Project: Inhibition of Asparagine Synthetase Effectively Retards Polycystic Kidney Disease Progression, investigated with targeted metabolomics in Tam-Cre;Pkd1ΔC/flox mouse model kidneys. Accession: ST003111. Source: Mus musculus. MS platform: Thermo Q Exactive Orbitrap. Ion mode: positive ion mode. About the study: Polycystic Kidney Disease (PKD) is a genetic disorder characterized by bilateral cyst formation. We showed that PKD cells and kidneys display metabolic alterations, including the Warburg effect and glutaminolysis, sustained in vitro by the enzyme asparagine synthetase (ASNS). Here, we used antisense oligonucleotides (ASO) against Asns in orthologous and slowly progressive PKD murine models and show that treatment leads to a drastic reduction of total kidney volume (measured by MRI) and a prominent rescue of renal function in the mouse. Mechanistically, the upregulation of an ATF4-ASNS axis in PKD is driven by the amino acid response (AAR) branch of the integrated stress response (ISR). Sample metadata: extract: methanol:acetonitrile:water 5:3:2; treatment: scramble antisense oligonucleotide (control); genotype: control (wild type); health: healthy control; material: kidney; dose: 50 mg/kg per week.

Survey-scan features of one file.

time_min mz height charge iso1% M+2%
3.81 129.525 4.8e5 - - -
3.81 417.740 4.7e5 2 70 -
3.81 150.988 4.7e5 - - -
3.81 115.527 4.0e5 - - -
3.81 152.489 3.3e5 - - -
3.81 496.724 3.3e5 - - -
3.81 290.913 2.6e5 - - -
3.81 506.361 2.4e5 - - -
3.81 128.970 2.4e5 - - -
3.81 155.967 2.2e5 - - -
3.81 147.994 2.0e5 - - -
3.81 402.735 1.9e5 - - -
3.81 117.524 1.9e5 - - -
3.81 342.278 1.4e6 2 40 -
3.81 419.756 8.1e5 2 59 -
3.81 181.996 6.2e5 - - -
3.81 423.740 6.0e5 2 51 -
3.81 125.964 5.2e5 - - -
3.81 191.001 4.7e5 - - -
3.81 129.536 4.2e5 - - -
3.81 428.269 4.0e5 - - -
3.81 172.991 3.1e5 - - -
3.81 70.013 3.0e5 - - -
3.81 566.382 3.0e5 - - -
3.81 126.030 2.6e5 - - -
3.81 123.049 2.3e5 - - -
3.81 155.975 1.6e5 - - -
3.82 701.560 1.9e6 1 46 14
3.82 99.012 1.5e6 - - -
3.82 178.991 1.3e6 - - -
3.82 166.004 4.5e5 - - -
3.82 428.205 3.5e5 - - -
3.82 411.758 3.5e5 - - -
3.82 409.743 3.0e5 - - -
3.82 124.978 2.4e5 - - -
3.82 370.257 1.8e5 - - -
3.82 300.633 8.9e5 2 41 -
3.82 408.258 7.4e5 2 53 -
3.82 464.313 5.6e5 - - -
3.82 301.631 5.0e5 - - -
3.82 259.620 4.9e5 - - -
3.82 279.647 4.6e5 - - -
3.82 285.132 3.7e5 - - -
3.82 405.750 2.9e5 - - -
3.82 112.024 2.4e5 - - -
3.83 288.633 1.2e6 2 45 -
3.83 337.596 6.8e5 - - -
3.83 289.631 6.4e5 - - -
3.83 84.081 3.9e5 - - -
3.83 182.980 3.1e5 - - -
3.83 409.724 3.1e5 - - -
3.83 286.635 3.0e5 - - -
3.83 338.596 2.9e5 - - -
3.83 154.986 2.8e5 - - -
3.83 137.538 2.7e5 - - -
3.83 104.030 2.1e5 - - -
3.83 79.018 2.0e5 - - -
3.83 108.523 1.5e5 - - -
3.83 274.625 7.4e5 - - -
3.83 494.324 6.9e5 - - -
3.83 351.785 2.3e5 - - -
3.83 102.533 2.2e5 - - -
3.83 377.746 2.0e5 - - -
3.83 496.340 1.8e5 - - -
3.83 91.028 1.9e5 - - -
3.84 154.986 1.8e5 - - -
3.84 80.037 1.6e5 - - -
3.84 119.516 1.6e5 - - -
3.84 99.015 1.3e5 - - -
3.85 131.035 4.8e5 - - -
3.85 101.012 2.7e5 - - -
3.85 118.029 1.4e5 - - -
3.85 291.885 1.3e5 - - -
3.85 269.211 1.3e5 - - -
3.85 415.171 1.2e5 - - -
3.85 68.994 1.9e6 - - -
3.85 133.033 2.4e5 - - -
3.85 327.918 1.7e5 - - -
3.86 201.975 1.7e5 - - -
3.86 161.995 1.1e5 - - -
3.86 110.508 8.4e4 - - -
3.86 94.547 2.2e5 - - -
3.86 120.013 1.6e5 - - -
3.86 596.356 1.5e5 - - -
3.86 163.965 1.4e5 - - -
3.86 175.090 1.0e5 - - -
3.87 102.509 1.5e5 - - -
3.87 330.163 1.5e5 - - -
3.87 119.029 6.5e5 - - -
3.87 117.028 5.6e5 - - -
3.87 96.961 2.0e5 - - -
3.87 102.055 1.7e5 - - -
3.88 113.029 2.9e5 - - -
3.88 118.029 1.5e5 - - -
3.88 113.071 1.4e5 - - -
3.88 418.242 7.8e4 - - -
3.88 76.039 2.3e5 - - -
3.88 173.958 1.6e5 - - -
3.88 69.495 1.1e5 - - -
3.88 310.162 5.2e5 2 45 -
3.88 524.371 5.1e5 1 33 -
3.88 174.957 3.1e5 - - -
3.88 67.996 2.6e5 - - -
3.88 234.460 2.4e5 - - -
3.88 72.937 2.1e5 - - -
3.88 116.071 1.7e5 - - -
3.88 121.065 1.6e5 - - -
3.89 318.887 1.4e6 - - -
3.89 105.520 1.1e6 - - -
3.89 308.858 1.4e5 - - -
3.89 131.930 7.7e5 - - -
3.89 213.983 6.1e5 - - -
3.89 170.961 4.0e5 - - -
3.89 295.871 2.8e5 - - -
3.89 133.927 2.5e5 - - -
3.89 153.998 1.7e5 - - -
3.89 191.962 1.2e5 - - -
3.90 139.041 5.0e5 - - -
3.90 89.011 4.6e5 - - -
3.90 125.536 4.3e5 - - -
3.90 113.029 2.8e5 - - -
3.90 215.980 2.8e5 - - -
3.90 206.020 2.4e5 - - -
3.90 119.515 2.0e5 - - -
3.90 361.222 1.9e5 - - -
3.90 156.994 1.7e5 - - -
3.90 190.967 1.6e5 - - -
3.90 124.978 1.3e5 - - -
3.90 130.979 1.3e5 - - -
3.90 107.020 5.4e5 - - -
3.90 320.883 4.0e5 - - -
3.90 182.980 3.6e5 - - -
3.90 149.940 2.6e5 - - -
3.90 164.994 1.3e5 - - -
3.90 405.238 1.3e5 - - -
3.91 90.007 1.8e6 - - -
3.91 105.520 1.1e6 - - -
3.91 241.884 7.8e5 - - -
3.91 131.035 5.9e5 - - -
3.91 201.976 4.9e5 - - -
3.91 143.959 4.3e5 - - -
3.91 280.915 3.3e5 - - -
3.91 131.023 2.6e5 - - -
3.91 878.651 2.4e5 - - -
3.91 761.841 2.2e5 - - -
3.91 316.891 2.1e5 - - -
3.91 157.006 1.7e5 - - -
3.91 249.957 1.6e5 - - -
3.91 199.975 1.1e6 - - -
3.91 182.980 4.6e5 - - -
3.91 277.860 3.8e5 - - -
3.91 259.894 3.8e5 - - -
3.91 299.913 3.2e5 - - -
3.91 69.494 1.4e5 - - -
3.91 145.986 1.4e5 - - -
3.92 78.500 2.0e5 - - -
3.92 187.984 1.4e5 - - -
3.92 270.887 1.2e5 - - -
3.92 117.028 9.0e5 - - -
3.92 98.016 5.7e5 - - -
3.92 69.495 3.0e5 - - -
3.92 130.979 2.1e5 - - -
3.92 114.961 1.9e5 - - -
3.92 105.520 1.4e6 - - -
3.92 117.530 5.9e5 - - -
3.92 249.593 3.4e5 - - -
3.92 72.937 3.0e5 - - -
3.92 100.932 2.2e5 - - -
3.92 118.030 1.8e5 - - -
3.93 87.004 1.3e6 - - -
3.93 107.020 8.5e5 - - -
3.93 326.920 6.8e5 - - -
3.93 224.012 6.5e5 - - -
3.93 107.517 4.7e5 - - -
3.93 183.982 3.9e5 - - -
3.93 111.530 3.2e5 - - -
3.93 122.964 2.6e5 - - -
3.93 879.050 1.7e5 - - -
3.93 98.014 1.1e6 - - -
3.93 131.035 5.4e5 - - -
3.93 161.494 4.0e5 - - -
3.94 149.988 8.7e5 - - -
3.94 200.000 8.5e5 - - -
3.94 137.988 7.4e5 - - -
3.94 157.974 5.1e5 - - -
3.94 155.987 4.0e5 - - -
3.94 160.972 3.1e5 - - -
3.94 127.979 2.8e5 - - -
3.94 327.918 2.5e5 - - -
3.94 505.749 1.5e5 - - -
3.94 305.899 1.7e6 - - -
3.94 117.028 6.6e5 - - -
3.94 129.979 3.8e5 - - -
3.94 113.029 3.0e5 - - -
3.94 288.890 2.6e5 - - -
3.94 77.001 2.5e5 - - -
3.94 193.989 2.2e5 - - -
3.95 196.017 7.5e5 - - -
3.95 122.547 4.9e5 - - -
3.95 169.006 3.8e5 - - -
3.95 456.168 2.0e5 - - -
3.95 121.023 1.6e5 - - -
3.95 364.797 1.4e5 - - -
3.95 165.994 1.3e5 - - -
3.95 123.964 1.2e5 - - -
3.95 139.963 1.4e6 - - -
3.95 183.986 1.3e6 - - -
3.95 114.967 9.0e5 - - -
3.95 119.029 8.2e5 - - -
3.95 142.959 5.9e5 - - -
3.95 97.969 4.9e5 - - -
3.95 246.862 4.2e5 - - -
3.95 143.959 3.5e5 - - -
3.95 203.086 3.4e5 - - -
3.95 160.964 3.0e5 - - -
3.95 140.981 2.9e5 - - -
3.95 336.803 2.1e5 - - -
3.95 120.526 2.0e5 - - -
3.95 252.401 1.9e5 - - -
3.95 345.931 1.9e5 - - -
3.95 173.985 1.6e5 - - -
3.95 303.884 1.3e5 - - -
3.95 129.524 1.2e5 - - -
3.95 102.128 1.2e5 - - -
3.95 158.973 1.1e5 - - -
3.96 155.994 1.9e6 - - -
3.96 115.964 1.6e6 - - -
3.96 200.996 1.1e6 - - -
3.96 172.006 9.9e5 - - -
3.96 114.964 9.1e5 - - -
3.96 285.893 8.3e5 - - -
3.96 201.991 7.2e5 - - -
3.96 163.984 4.1e5 - - -
3.96 119.528 3.2e5 - - -
3.96 67.996 3.2e5 - - -
3.96 272.914 2.7e5 - - -
3.96 96.011 2.7e5 - - -
3.96 520.340 2.4e5 - - -
3.96 126.030 2.0e5 - - -
3.96 115.527 2.0e5 - - -
3.96 121.966 1.8e5 - - -
3.96 169.002 1.7e5 - - -
3.96 247.167 1.5e5 - - -
3.96 286.892 2.8e5 - - -
3.96 96.961 2.6e5 - - -
3.96 150.988 1.9e5 - - -
3.96 264.873 1.6e5 - - -
3.96 318.792 1.5e5 - - -
3.96 78.500 1.3e5 - - -
3.97 158.003 9.9e5 - - -
3.97 149.988 9.2e5 - - -
3.97 247.943 3.0e5 - - -
3.97 152.489 2.6e5 - - -
3.97 113.961 2.6e5 - - -
3.97 172.991 2.3e5 - - -
3.97 226.966 2.3e5 - - -
3.97 197.001 2.1e5 - - -
3.97 140.951 1.4e5 - - -
3.97 109.516 1.3e5 - - -
3.97 90.005 9.1e5 - - -
3.97 114.967 7.8e5 - - -
3.97 359.819 4.1e5 - - -
3.97 131.035 3.9e5 - - -
3.97 188.000 3.4e5 - - -
3.97 300.920 3.1e5 - - -
3.97 101.012 2.3e5 - - -
3.97 303.904 2.2e5 - - -
3.97 224.465 2.1e5 - - -
3.97 464.723 1.5e5 - - -
3.97 161.970 2.4e5 - - -
3.97 169.658 1.9e5 - - -
3.97 143.981 1.6e5 - - -
3.97 212.949 1.3e5 - - -
3.98 98.016 5.4e5 - - -
3.98 191.001 3.0e5 - - -
3.98 138.980 2.4e5 - - -
3.98 106.022 1.9e5 - - -
3.98 119.523 6.6e5 - - -
3.98 108.015 6.1e5 - - -
3.98 287.633 5.1e5 2 59 -
3.98 125.964 4.5e5 - - -
3.98 213.946 4.5e5 - - -
3.98 411.021 3.4e5 - - -
3.98 305.998 2.8e5 - - -
3.98 155.987 2.6e5 - - -
3.98 158.993 2.3e5 - - -
3.98 199.949 2.2e5 - - -
3.98 91.009 2.0e5 - - -
3.98 94.547 1.6e5 - - -
3.98 204.941 1.2e5 - - -
3.98 177.981 1.1e5 - - -
3.99 113.029 2.7e5 - - -
3.99 70.013 1.7e5 - - -
3.99 270.106 1.4e5 - - -
3.99 283.910 1.3e5 - - -
3.99 113.518 1.1e5 - - -
3.99 97.016 1.0e5 - - -
3.99 119.536 9.8e4 - - -
3.99 93.004 9.7e4 - - -
3.99 147.984 7.8e4 - - -
3.99 119.029 5.9e5 - - -
3.99 131.035 4.4e5 - - -
3.99 78.501 1.7e5 - - -
3.99 115.522 1.4e5 - - -
4.00 199.029 2.3e5 - - -
4.00 101.012 2.2e5 - - -
4.00 119.517 1.7e5 - - -
4.00 193.999 1.2e5 - - -
4.00 188.512 1.1e5 - - -
4.00 182.990 3.7e5 - - -
4.00 98.016 3.2e5 - - -
4.00 96.515 3.2e5 - - -
4.00 170.488 1.8e5 - - -
4.00 331.915 1.4e5 - - -
4.00 137.964 1.3e5 - - -
4.00 130.979 1.2e5 - - -
4.00 247.968 8.0e4 - - -
4.01 90.507 1.8e6 - - -
4.01 138.480 8.3e5 - - -
4.01 181.996 4.6e5 2 28 -
4.01 120.026 2.5e5 - - -
4.01 233.470 1.5e5 - - -
4.01 91.028 1.4e5 - - -
4.01 137.483 1.3e5 - - -
4.01 152.489 1.0e5 - - -
4.01 173.030 8.6e4 - - -
4.01 107.020 5.4e5 - - -
4.01 99.010 4.7e5 - - -
4.01 113.029 2.6e5 - - -
4.01 90.507 1.4e6 - - -
4.01 91.505 7.2e5 - - -
4.01 437.980 1.3e5 - - -
4.01 160.970 1.3e5 - - -
4.01 280.915 9.8e4 - - -
4.02 149.988 6.8e5 - - -
4.02 420.545 1.8e5 - - -
4.02 251.929 1.4e5 - - -
4.02 563.555 1.3e5 - - -
4.02 170.985 1.3e5 - - -
4.02 69.495 1.1e5 - - -
4.02 102.509 1.0e5 - - -
4.02 170.961 1.0e5 - - -
4.02 102.010 8.9e4 - - -
4.02 72.937 1.5e5 - - -
4.02 99.015 1.3e5 - - -
4.02 145.990 8.6e4 - - -
4.02 326.937 8.1e4 - - -
4.02 273.097 8.0e4 - - -
4.02 81.053 7.8e4 - - -
4.03 131.035 2.5e5 - - -
4.03 145.954 1.0e5 - - -
4.03 199.949 1.5e5 - - -
4.03 420.041 1.4e5 - - -
4.03 154.986 1.2e5 - - -
4.03 252.937 1.1e5 - - -
4.03 124.978 9.8e4 - - -
4.04 111.023 3.5e5 - - -
4.04 143.959 2.0e5 - - -
4.04 199.975 1.6e5 - - -
4.04 160.984 1.1e5 - - -
4.04 148.977 1.9e5 - - -
4.05 143.981 9.7e4 - - -
4.05 179.493 7.6e4 - - -
4.05 144.982 1.6e6 - - -
4.05 117.028 4.0e5 - - -
4.05 78.500 1.3e5 - - -
4.05 101.071 9.2e4 - - -
4.06 119.528 2.0e5 - - -
4.06 113.029 1.8e5 - - -
4.06 101.012 1.7e5 - - -
4.06 83.038 1.5e5 - - -
4.06 68.993 1.5e6 - - -
4.06 167.013 3.6e5 - - -
4.06 110.542 1.9e5 - - -
4.06 182.981 1.6e5 - - -
4.06 199.975 1.3e5 - - -
4.06 235.960 1.2e5 - - -
4.06 149.940 9.5e4 - - -
4.06 184.986 1.8e6 - - -
4.06 404.816 1.4e5 - - -
4.06 119.517 1.2e5 - - -
4.06 102.128 9.8e4 - - -
4.06 165.994 8.1e4 - - -
4.07 90.507 1.5e6 - - -
4.07 149.988 3.2e5 - - -
4.07 276.897 2.9e5 - - -
4.07 154.992 2.2e5 - - -
4.07 93.004 8.6e4 - - -
4.07 99.015 1.0e5 - - -
4.07 191.962 8.2e4 - - -
4.09 90.507 1.1e6 - - -
4.09 143.959 1.5e5 - - -
4.09 99.515 1.3e5 - - -
4.09 111.522 9.5e5 - - -
4.10 182.980 9.1e4 - - -
4.10 304.892 4.2e5 - - -
4.10 155.987 1.2e5 - - -
4.10 294.863 1.2e5 - - -
4.10 94.546 1.0e5 - - -
4.10 88.509 1.9e6 - - -
